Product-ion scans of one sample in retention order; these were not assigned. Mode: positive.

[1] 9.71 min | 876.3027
Tall (over 25%): 471.1046	832.4580	472.1071	226.9495	473.1015	804.4208	721.4171	874.4857
Medium (5 to 25%): 264.9202	469.2883	858.4684	265.9707	565.7867	160.0772	820.4186	268.0229	774.3583	249.0888

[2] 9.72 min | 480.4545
Tall (over 25%): 478.3838	441.3005	205.1248	394.2173	459.3046	422.1642	477.4960	221.1326	461.3658	280.8890	346.3156	347.1864	478.3215	401.2498	257.2993	360.1723	379.3536	409.3182

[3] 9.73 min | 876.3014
Tall (over 25%): 471.1021	720.4053	473.1037	858.4586
Medium (5 to 25%): 834.4460	860.4495	838.4648	172.1168	874.4946	472.1138	814.4473	846.4565	840.5052	861.4626	653.2708	833.4655	721.3981	474.1011

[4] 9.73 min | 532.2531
Tall (over 25%): 465.2213	530.4131	529.4056	521.8687	188.1050	210.1173	150.1330	164.1542	521.3657	232.1250	381.1821	495.4303	530.3813	329.2609	192.0751	529.8954	234.1261	247.1646

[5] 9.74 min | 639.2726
Tall (over 25%): 559.4759	560.4643	578.3820	637.3867	255.2450	569.3271	277.0969	330.2567	637.2974	284.2682	362.1130	635.4990	133.1016	120.0706	283.2759	105.0691	194.9374	129.9862

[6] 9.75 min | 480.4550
Tall (over 25%): 311.2899	441.2936	437.3333	477.3318	81.0464	349.1848	191.1880	200.0298	446.0954	294.2215	247.1899	477.3891	131.0889	437.2751	478.2191	334.1703	415.2831	256.2985

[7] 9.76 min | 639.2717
Tall (over 25%): 559.4717	158.9662	569.3218	631.4383	636.3785	637.3497	99.0464	635.3799	374.2623	504.3680	226.9510	360.3611	630.3286	264.0981	216.9250	331.1752	488.2928	163.1509

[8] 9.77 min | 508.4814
Tall (over 25%): 469.3572	373.2043	471.1035	505.3201	254.1457	493.5574	463.2480	188.0965	257.3121	177.1100	144.0748	367.1740	191.1794	210.1198	497.8818	195.1038	223.1999	241.1443

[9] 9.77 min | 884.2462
Tall (over 25%): 848.4411	473.1013	880.4943	882.4818	849.4430	881.5129	850.4402	854.4789
Medium (5 to 25%): 882.5470	474.1026	475.1031	172.1138	458.3241	879.5010	599.3966	814.8222	856.4822	471.1017

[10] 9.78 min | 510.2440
Tall (over 25%): 508.5811	499.8555
Medium (5 to 25%): 467.3470	499.3628	507.3330	457.4279	172.1129	166.0861	468.3456	508.3248	439.4350	458.4342	475.4518	500.3460	292.2476	471.0959	306.8975	373.2002

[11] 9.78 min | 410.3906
Tall (over 25%): 198.1452	359.2473	410.3867	163.1584	205.0733	343.1820	281.2357	184.9897	408.3212	174.1141	341.2493	408.1994	391.3694	408.2718	128.0622	199.1493	327.2646	387.2662

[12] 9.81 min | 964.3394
Tall (over 25%): 962.4384	946.5164	928.5069
Medium (5 to 25%): 930.5124	947.5199	948.5148	572.2927	747.3231	949.5264	563.2622	896.4871	932.5187	606.2709	630.2947	608.2740	832.4356	226.9483	228.1380

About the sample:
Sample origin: Cyanobacteria
Mass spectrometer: maXis
Preparation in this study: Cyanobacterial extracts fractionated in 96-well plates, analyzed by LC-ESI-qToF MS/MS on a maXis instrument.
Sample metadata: method: LC-ESI-qToF MS/MS, maXis
Title: Cyanobacteria
